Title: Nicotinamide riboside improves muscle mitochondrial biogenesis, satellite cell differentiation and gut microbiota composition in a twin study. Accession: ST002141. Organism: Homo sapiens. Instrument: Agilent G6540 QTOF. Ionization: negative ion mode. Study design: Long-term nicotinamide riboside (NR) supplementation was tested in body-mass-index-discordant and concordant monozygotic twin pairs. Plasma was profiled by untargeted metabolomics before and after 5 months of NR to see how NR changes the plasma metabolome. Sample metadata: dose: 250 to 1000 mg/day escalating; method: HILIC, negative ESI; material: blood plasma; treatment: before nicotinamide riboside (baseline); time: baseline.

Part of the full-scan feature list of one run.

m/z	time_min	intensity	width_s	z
928.999	0.09	1.1e3	6	-
498.992	0.11	1.6e3	6	-
304.998	0.11	1.4e3	2	-
758.996	0.12	1.3e3	6	-
272.997	0.12	1.2e3	7	-
330.987	0.12	1.2e3	7	-
236.978	0.12	1.0e3	3	-
575.003	0.13	1.7e3	10	-
785.003	0.13	1.4e3	21	-
808.994	0.14	1.0e3	4	-
288.995	0.15	1.3e3	10	-
368.992	0.16	1.6e3	9	-
881.002	0.16	1.2e3	18	-
794.995	0.16	1.2e3	6	-
384.989	0.17	1.5e3	5	-
862.996	0.17	1.2e3	10	-
236.981	0.18	1.3e3	5	-
879.009	0.18	1.0e3	7	-
494.998	0.19	1.7e3	16	-
526.989	0.19	1.6e3	7	-
266.992	0.20	1.4e3	14	-
286.987	0.20	1.3e3	8	-
252.984	0.21	1.0e3	14	-
508.987	0.22	1.6e3	3	-
304.994	0.22	1.5e3	11	-
234.988	0.25	1.1e3	6	-
476.988	0.26	1.7e3	4	-
290.996	0.26	1.6e3	10	-
720.996	0.26	1.3e3	14	-
935.015	0.26	1.1e3	12	-
1011.014	0.26	1.1e3	17	-
973.006	0.27	1.1e3	18	-
366.995	0.28	1.7e3	13	-
709.006	0.28	1.4e3	15	-
829.007	0.28	1.2e3	7	-
844.992	0.28	1.1e3	4	-
951.007	0.28	1.0e3	11	-
332.993	0.29	1.6e3	7	-
520.992	0.29	1.6e3	10	-
246.987	0.29	1.5e3	9	-
274.990	0.29	1.4e3	13	-
558.999	0.29	1.3e3	6	-
380.992	0.29	1.3e3	8	-
222.999	0.29	1.2e3	9	-
597.001	0.30	1.7e3	7	-
508.993	0.30	1.7e3	9	-
272.994	0.30	1.4e3	5	-
870.998	0.30	1.2e3	10	-
354.995	0.31	1.5e3	6	-
776.999	0.31	1.2e3	8	-
250.992	0.31	1.1e3	9	-
916.999	0.31	1.0e3	8	-
240.993	0.32	1.6e3	10	-
852.994	0.32	1.1e3	8	-
907.001	0.32	1.0e3	19	-
310.992	0.33	1.2e3	19	-
248.995	0.33	1.2e3	11	-
271.001	0.33	1.2e3	5	-
224.996	0.33	1.1e3	12	-
278.988	0.34	1.5e3	8	-
766.993	0.34	1.1e3	4	-
965.006	0.34	1.1e3	13	-
512.999	0.35	1.6e3	9	-
668.993	0.35	1.2e3	7	-
817.003	0.35	1.2e3	20	-
598.995	0.36	1.6e3	5	-
806.998	0.36	1.3e3	5	-
670.989	0.36	1.1e3	5	-
280.987	0.37	1.6e3	5	-
246.998	0.37	1.2e3	6	-
823.009	0.37	1.1e3	17	-
738.996	0.38	1.4e3	6	-
1205.242	0.40	1.7e3	2	-
510.997	0.43	1.6e3	14	-
844.998	0.45	1.7e3	9	-
821.005	0.45	1.7e3	47	-
777.006	0.45	1.7e3	54	-
925.005	0.45	1.4e3	40	-
757.001	0.46	1.7e3	18	-
751.002	0.46	1.7e3	51	-
272.993	0.46	1.6e3	15	-
744.995	0.46	1.6e3	7	-
801.003	0.46	1.6e3	15	-
246.994	0.46	1.5e3	4	-
238.995	0.46	1.5e3	25	-
871.009	0.46	1.5e3	34	-
835.000	0.46	1.5e3	23	-
748.997	0.46	1.4e3	24	-
895.000	0.46	1.3e3	23	-
957.008	0.46	1.3e3	63	-
797.002	0.47	1.8e3	13	-
524.996	0.47	1.8e3	28	-
775.004	0.47	1.7e3	53	-
252.990	0.47	1.7e3	10	-
723.000	0.47	1.7e3	21	-
721.002	0.47	1.7e3	20	-
853.008	0.47	1.7e3	8	-
741.001	0.47	1.7e3	49	-
763.005	0.47	1.7e3	25	-
827.004	0.47	1.6e3	33	-
801.000	0.47	1.6e3	21	-
879.008	0.47	1.6e3	34	-
771.002	0.47	1.6e3	40	-
901.008	0.47	1.5e3	11	-
190.994	0.47	1.5e3	5	-
969.007	0.47	1.5e3	18	-
855.005	0.47	1.5e3	30	-
819.004	0.47	1.5e3	26	-
799.002	0.47	1.4e3	68	-
961.009	0.47	1.4e3	20	-
893.006	0.47	1.4e3	23	-
847.005	0.47	1.3e3	57	-
931.004	0.47	1.3e3	22	-
909.009	0.47	1.2e3	7	-
963.008	0.47	1.2e3	13	-
981.011	0.47	1.1e3	5	-
807.007	0.48	1.7e3	7	-
278.992	0.48	1.7e3	7	-
831.003	0.48	1.7e3	37	-
795.001	0.48	1.7e3	34	-
747.003	0.48	1.7e3	49	-
839.010	0.48	1.6e3	10	-
176.998	0.48	1.5e3	7	-
865.006	0.48	1.5e3	21	-
823.004	0.48	1.5e3	67	-
881.004	0.48	1.4e3	23	-
917.008	0.48	1.4e3	26	-
949.004	0.48	1.4e3	24	-
809.004	0.48	1.3e3	42	-
875.005	0.48	1.3e3	56	-
919.006	0.48	1.2e3	24	-
885.007	0.48	1.2e3	31	-
1005.005	0.48	1.1e3	6	-
999.012	0.48	1.1e3	6	-
815.003	0.49	1.7e3	34	-
899.005	0.49	1.6e3	37	-
310.992	0.49	1.5e3	12	-
897.005	0.49	1.5e3	37	-
965.009	0.49	1.4e3	18	-
943.005	0.49	1.3e3	6	-
975.008	0.49	1.3e3	20	-
1017.014	0.49	1.3e3	15	-
182.989	0.49	1.2e3	9	-
1089.013	0.49	1.1e3	7	-
761.003	0.50	1.7e3	43	-
284.991	0.50	1.5e3	7	-
905.007	0.50	1.4e3	29	-
955.005	0.50	1.3e3	21	-
266.990	0.50	1.3e3	3	-
911.006	0.50	1.2e3	37	-
903.004	0.51	1.4e3	23	-
877.005	0.51	1.3e3	26	-
947.012	0.51	1.2e3	9	-
993.010	0.51	1.2e3	15	-
1003.009	0.51	1.1e3	43	-
935.008	0.52	1.2e3	34	-
945.004	0.52	1.1e3	8	-
234.988	0.52	1.0e3	7	-
506.989	0.53	1.4e3	6	-
247.000	0.53	1.3e3	6	-
258.996	0.54	1.7e3	6	-
929.006	0.54	1.3e3	24	-
252.986	0.54	1.3e3	4	-
997.008	0.55	1.2e3	63	-
1001.001	0.55	1.1e3	9	-
968.010	0.55	1.1e3	10	-
991.009	0.55	1.1e3	29	-
1025.003	0.55	1.1e3	18	-
348.995	0.56	1.7e3	17	-
364.996	0.56	1.5e3	7	-
817.000	0.57	1.3e3	11	-
290.993	0.57	1.3e3	6	-
774.997	0.58	1.4e3	6	-
288.993	0.59	1.0e3	5	-
250.993	0.60	1.6e3	5	-
670.994	0.62	1.2e3	4	-
1033.993	0.62	1.1e3	7	-
769.003	0.64	1.5e3	62	-
248.994	0.64	1.2e3	7	-
288.997	0.65	1.7e3	17	-
767.007	0.65	1.6e3	9	-
757.004	0.65	1.5e3	79	-
839.005	0.65	1.5e3	7	-
176.998	0.65	1.4e3	9	-
811.009	0.65	1.3e3	4	-
293.176	0.65	1.1e3	15	-
859.000	0.65	1.1e3	3	-
474.991	0.66	1.7e3	12	-
671.001	0.66	1.5e3	56	-
224.996	0.67	1.7e3	18	-
648.999	0.67	1.6e3	31	-
316.996	0.67	1.6e3	11	-
701.003	0.67	1.5e3	18	-
835.011	0.67	1.3e3	5	-
825.011	0.67	1.3e3	6	-
845.001	0.67	1.3e3	21	-
989.008	0.67	1.0e3	10	-
360.997	0.68	1.5e3	10	-
855.010	0.69	1.0e3	7	-
278.990	0.70	1.3e3	17	-
873.007	0.70	1.2e3	17	-
797.006	0.70	1.2e3	8	-
901.007	0.70	1.0e3	13	-
792.535	0.71	1.4e3	9	-
801.006	0.72	1.5e3	9	-
266.991	0.72	1.1e3	17	-
534.994	0.73	1.6e3	6	-
180.878	0.73	1.5e3	7	-
870.547	0.74	1.4e3	12	1
250.993	0.74	1.4e3	13	-
794.539	0.74	1.3e3	7	-
752.997	0.74	1.3e3	5	-
872.561	0.74	1.2e3	9	-
818.543	0.74	1.0e3	3	-
334.990	0.75	1.7e3	5	-
739.008	0.75	1.2e3	12	-
204.066	0.76	1.5e3	3	-
907.009	0.76	1.1e3	4	-
282.991	0.76	1.1e3	4	-
947.003	0.76	1.1e3	37	-
328.993	0.77	1.5e3	32	-
238.995	0.77	1.4e3	36	-
252.992	0.77	1.1e3	4	-
893.009	0.77	1.1e3	9	-
92.007	0.77	1.1e3	11	-
304.991	0.78	1.6e3	13	-
576.996	0.78	1.5e3	12	-
181.051	0.78	1.1e3	2	-
383.000	0.80	1.5e3	4	-
553.001	0.80	1.4e3	6	-
508.997	0.80	1.4e3	12	-
793.000	0.80	1.3e3	11	-
973.014	0.81	1.1e3	7	-
582.994	0.82	1.6e3	15	-
402.998	0.82	1.6e3	9	-
286.988	0.82	1.2e3	9	-
464.993	0.83	1.7e3	6	-
354.990	0.83	1.4e3	4	-
640.999	0.84	1.6e3	67	-
532.992	0.84	1.6e3	7	-
226.990	0.84	1.5e3	3	-
871.008	0.84	1.2e3	29	-
119.036	0.84	1.1e3	48	-
873.008	0.85	1.0e3	23	-
236.985	0.86	1.2e3	7	-
897.010	0.86	1.2e3	7	-
855.657	0.87	1.1e3	4	-
883.013	0.87	1.0e3	7	-
482.999	0.89	1.7e3	6	-
554.994	0.89	1.4e3	6	-
731.008	0.89	1.3e3	8	-
807.003	0.90	1.3e3	128	-
743.000	0.90	1.2e3	9	-
348.996	0.91	1.2e3	7	-
312.990	0.91	1.2e3	8	-
328.988	0.91	1.1e3	7	-
1015.009	0.91	1.0e3	20	-
596.995	0.92	1.6e3	9	-
683.006	0.92	1.4e3	6	-
556.995	0.92	1.3e3	10	-
859.004	0.92	1.2e3	34	-
893.012	0.92	1.1e3	4	-
608.993	0.93	1.1e3	3	-
226.994	0.94	1.7e3	8	-
514.994	0.94	1.5e3	4	-
773.582	0.94	1.5e3	4	-
362.993	0.94	1.4e3	10	-
280.993	0.94	1.1e3	6	-
382.996	0.96	1.7e3	11	-
795.005	0.96	1.1e3	6	-
797.004	0.97	1.2e3	58	-
424.996	0.98	1.5e3	7	-
791.576	0.98	1.2e3	2	-
759.003	0.99	1.4e3	17	-
692.996	0.99	1.2e3	4	-
907.005	1.00	1.3e3	31	-
302.988	1.00	1.3e3	4	-
520.999	1.02	1.7e3	14	-
222.994	1.02	1.6e3	4	-
360.994	1.02	1.5e3	22	-
557.000	1.02	1.5e3	10	-
793.004	1.02	1.4e3	21	-
272.992	1.02	1.4e3	4	-
689.000	1.02	1.4e3	37	-
289.000	1.02	1.4e3	9	-
735.006	1.02	1.4e3	16	-
801.000	1.02	1.4e3	32	-
721.002	1.02	1.3e3	60	-
733.547	1.02	1.2e3	4	-
808.994	1.02	1.2e3	4	-
893.005	1.02	1.2e3	26	-
94.995	1.02	1.1e3	26	-
611.003	1.03	1.8e3	10	-
288.994	1.03	1.7e3	6	-
601.000	1.03	1.7e3	17	-
632.998	1.03	1.7e3	21	-
528.997	1.03	1.7e3	72	-
293.176	1.03	1.7e3	3	-
364.992	1.03	1.7e3	28	-
682.999	1.03	1.7e3	26	-
661.001	1.03	1.7e3	50	-
412.995	1.03	1.7e3	25	-
669.003	1.03	1.6e3	34	1
256.991	1.03	1.6e3	9	-
655.003	1.03	1.6e3	13	-
829.002	1.03	1.6e3	51	-
608.999	1.03	1.5e3	23	-
602.997	1.03	1.5e3	116	-
983.001	1.03	1.5e3	11	-
723.003	1.03	1.5e3	37	-
811.004	1.03	1.5e3	37	-
763.002	1.03	1.5e3	59	-
771.003	1.03	1.4e3	26	-
743.006	1.03	1.4e3	18	-
190.995	1.03	1.4e3	8	-
248.995	1.03	1.3e3	7	-
839.003	1.03	1.3e3	46	-
132.867	1.03	1.3e3	3	-
241.008	1.03	1.3e3	6	-
789.004	1.03	1.3e3	20	-
835.010	1.03	1.3e3	15	-
869.004	1.03	1.3e3	32	-
204.991	1.03	1.3e3	4	-
242.991	1.03	1.3e3	10	-
837.006	1.03	1.2e3	41	-
815.003	1.03	1.2e3	65	-
57.034	1.03	1.2e3	3	-
216.993	1.03	1.2e3	3	-
885.005	1.03	1.1e3	40	-
901.008	1.03	1.1e3	15	-
576.999	1.04	1.7e3	47	-
588.997	1.04	1.7e3	61	-
745.006	1.04	1.7e3	13	-
298.995	1.04	1.6e3	38	-
524.995	1.04	1.6e3	46	-
679.002	1.04	1.6e3	34	-
634.999	1.04	1.6e3	21	-
662.999	1.04	1.6e3	54	-
638.998	1.04	1.5e3	45	-
209.002	1.04	1.5e3	6	-
328.996	1.04	1.5e3	19	-
699.001	1.04	1.5e3	45	-
813.003	1.04	1.5e3	83	-
606.999	1.04	1.5e3	35	-
753.004	1.04	1.5e3	48	-
270.994	1.04	1.5e3	4	-
787.002	1.04	1.4e3	14	-
778.999	1.04	1.3e3	21	-
834.998	1.04	1.3e3	27	-
794.998	1.04	1.3e3	4	-
170.987	1.04	1.3e3	4	-
260.996	1.04	1.3e3	37	-
855.004	1.04	1.2e3	58	-
817.005	1.04	1.2e3	57	-
933.009	1.04	1.2e3	43	-
939.007	1.04	1.1e3	34	-
853.006	1.04	1.1e3	35	-
879.004	1.04	1.1e3	34	-
857.005	1.04	1.1e3	24	-
590.996	1.05	1.8e3	32	-
739.002	1.05	1.6e3	17	-
320.991	1.05	1.6e3	16	-
727.002	1.05	1.6e3	20	-
664.999	1.05	1.6e3	59	-
693.002	1.05	1.5e3	20	-
278.991	1.05	1.5e3	8	-
725.008	1.05	1.4e3	9	-
212.993	1.05	1.3e3	6	-
282.996	1.05	1.2e3	17	-
821.011	1.05	1.1e3	7	-
134.866	1.05	1.1e3	4	-
195.053	1.06	1.8e3	2	-
1033.993	1.06	1.4e3	19	-
652.999	1.06	1.4e3	36	-
748.996	1.06	1.4e3	4	-
851.000	1.06	1.1e3	12	-
909.005	1.06	1.0e3	44	-
903.008	1.07	1.2e3	60	-
923.006	1.07	1.1e3	29	-
865.004	1.09	1.2e3	23	-
266.990	1.10	1.2e3	8	-
218.102	1.10	1.2e3	2	-
889.004	1.10	1.0e3	12	-
518.996	1.11	1.6e3	35	-
845.003	1.11	1.1e3	10	-
234.991	1.12	1.1e3	2	-
588.330	1.13	1.7e3	3	-
709.004	1.13	1.3e3	25	-
430.997	1.14	1.6e3	7	-
542.993	1.14	1.1e3	4	-
434.989	1.16	1.6e3	4	-
718.997	1.17	1.2e3	7	-
1001.009	1.17	1.1e3	36	-
578.999	1.18	1.7e3	55	-
556.314	1.18	1.4e3	4	-
466.992	1.19	1.5e3	8	-
290.999	1.19	1.5e3	17	-
280.986	1.19	1.4e3	7	-
632.318	1.19	1.3e3	2	-
576.994	1.19	1.3e3	6	-
